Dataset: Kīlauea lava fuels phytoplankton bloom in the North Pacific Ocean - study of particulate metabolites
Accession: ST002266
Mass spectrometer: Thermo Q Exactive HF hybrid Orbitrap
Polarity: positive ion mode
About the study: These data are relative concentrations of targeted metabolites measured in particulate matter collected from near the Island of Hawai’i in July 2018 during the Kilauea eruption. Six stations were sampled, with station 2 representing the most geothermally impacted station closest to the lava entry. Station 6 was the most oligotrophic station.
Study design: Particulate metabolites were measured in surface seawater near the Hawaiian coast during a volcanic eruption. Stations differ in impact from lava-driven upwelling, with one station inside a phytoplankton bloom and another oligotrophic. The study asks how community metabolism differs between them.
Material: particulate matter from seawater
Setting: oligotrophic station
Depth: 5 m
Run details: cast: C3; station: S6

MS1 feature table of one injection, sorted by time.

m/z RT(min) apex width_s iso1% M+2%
113.0359 9.07 1.4e5 8 - -
222.6045 9.07 8.9e4 13 - -
276.9889 9.07 4.8e4 99 - -
120.0446 9.07 4.2e4 2 - -
92.5228 9.07 4.1e4 4 - -
115.0950 9.07 3.2e4 74 - -
166.0645 9.08 2.0e5 24 - -
209.0767 9.08 1.2e5 4 - -
102.0276 9.08 7.2e4 2 - -
210.0354 9.08 3.4e4 7 - -
192.0224 9.08 3.1e4 78 - -
156.9906 9.08 1.9e5 7 - -
167.5484 9.08 9.6e4 4 - -
108.0232 9.08 5.9e4 12 - -
129.5357 9.08 3.4e4 3 - -
147.0078 9.08 3.4e4 20 - -
209.0428 9.09 2.5e5 467 - -
186.2217 9.09 1.4e5 5 14 -
115.0590 9.09 4.0e4 14 - -
112.0375 9.09 4.0e4 7 - -
167.0701 9.09 3.4e4 4 - -
102.0413 9.10 7.3e4 11 - -
227.2005 9.10 4.4e4 10 - -
113.5176 9.10 3.4e4 62 - -
102.0553 9.10 3.2e4 20 - -
112.0760 9.10 3.1e4 6 - -
111.0206 9.10 5.0e5 8 - -
113.9639 9.10 3.7e5 31 - -
197.0202 9.11 6.0e4 6 - -
99.9878 9.11 3.1e4 11 - -
199.9880 9.12 7.1e5 68 - -
122.5565 9.12 4.1e4 5 - -
272.2220 9.12 6.8e4 3 - -
95.0496 9.13 2.0e5 26 10 -
102.0917 9.13 8.7e4 6 - -
254.2114 9.13 6.3e4 3 - -
376.2594 9.13 3.7e4 2 - -
382.0565 9.13 3.1e4 3 - -
327.8771 9.13 3.1e4 4 - -
110.5220 9.14 6.6e5 519 - -
209.0766 9.14 8.7e4 2 - -
196.1516 9.14 3.6e4 13 - -
99.0141 9.15 3.5e4 9 - -
103.0331 9.16 1.5e5 1 - -
209.0766 9.18 9.5e4 2 - -
318.3003 9.21 5.5e5 3 19 -
276.9334 9.21 3.1e4 59 - -
188.5634 9.22 2.2e5 7 - -
103.0330 9.22 1.2e5 1 - -
102.0917 9.22 7.7e4 5 - -
341.1958 9.22 5.3e4 3 - -
295.1904 9.23 1.4e5 4 20 -
122.5383 9.23 3.5e4 8 - -
111.0205 9.23 4.6e5 5 - -
288.2532 9.23 6.8e4 3 - -
111.5222 9.23 5.2e4 9 - -
183.9876 9.23 3.4e4 4 - -
156.9906 9.24 1.8e5 19 - -
97.5148 9.25 3.5e4 11 - -
99.0139 9.26 3.2e4 3 - -
183.9883 9.26 3.2e4 3 - -
198.0172 9.27 3.8e4 2 - -
394.8274 9.27 3.1e4 43 - -
188.5634 9.27 1.9e5 7 - -
210.0354 9.27 3.1e4 60 - -
212.0323 9.28 8.2e4 365 - -
209.5730 9.28 3.3e4 24 - -
104.0710 9.28 7.1e4 442 - -
98.9846 9.28 5.4e4 14 - -
244.2635 9.30 8.8e4 3 - -
415.2116 9.30 4.0e4 2 - -
304.6903 9.30 3.6e4 18 - -
209.0767 9.32 7.5e4 9 - -
111.0919 9.32 4.2e4 4 - -
200.9912 9.32 4.2e4 8 - -
135.0966 9.32 3.3e4 4 - -
102.0917 9.33 9.3e4 4 - -
104.0307 9.34 6.2e5 472 - -
111.0206 9.34 4.8e5 17 - -
197.0202 9.35 6.4e4 19 - -
272.2585 9.36 8.2e5 4 19 -
254.2479 9.36 9.4e4 3 - -
200.2373 9.36 4.1e4 4 - -
102.0917 9.36 8.8e4 3 - -
226.1802 9.37 4.1e4 3 - -
288.2897 9.38 1.0e5 5 19 -
102.0420 9.38 6.6e4 6 - -
122.5576 9.38 3.9e4 4 - -
144.9956 9.38 3.5e4 14 - -
227.2006 9.38 3.5e4 5 - -
111.5211 9.38 3.3e4 3 - -
139.0299 9.38 3.2e4 2 - -
102.0273 9.38 6.7e4 5 - -
97.5148 9.38 3.5e4 6 - -
243.1956 9.39 4.8e4 3 - -
200.9913 9.40 4.3e4 23 - -
102.0257 9.40 5.0e4 10 - -
183.9883 9.40 3.8e4 2 - -
95.5460 9.41 3.8e4 2 - -
188.5634 9.43 2.0e5 6 - -
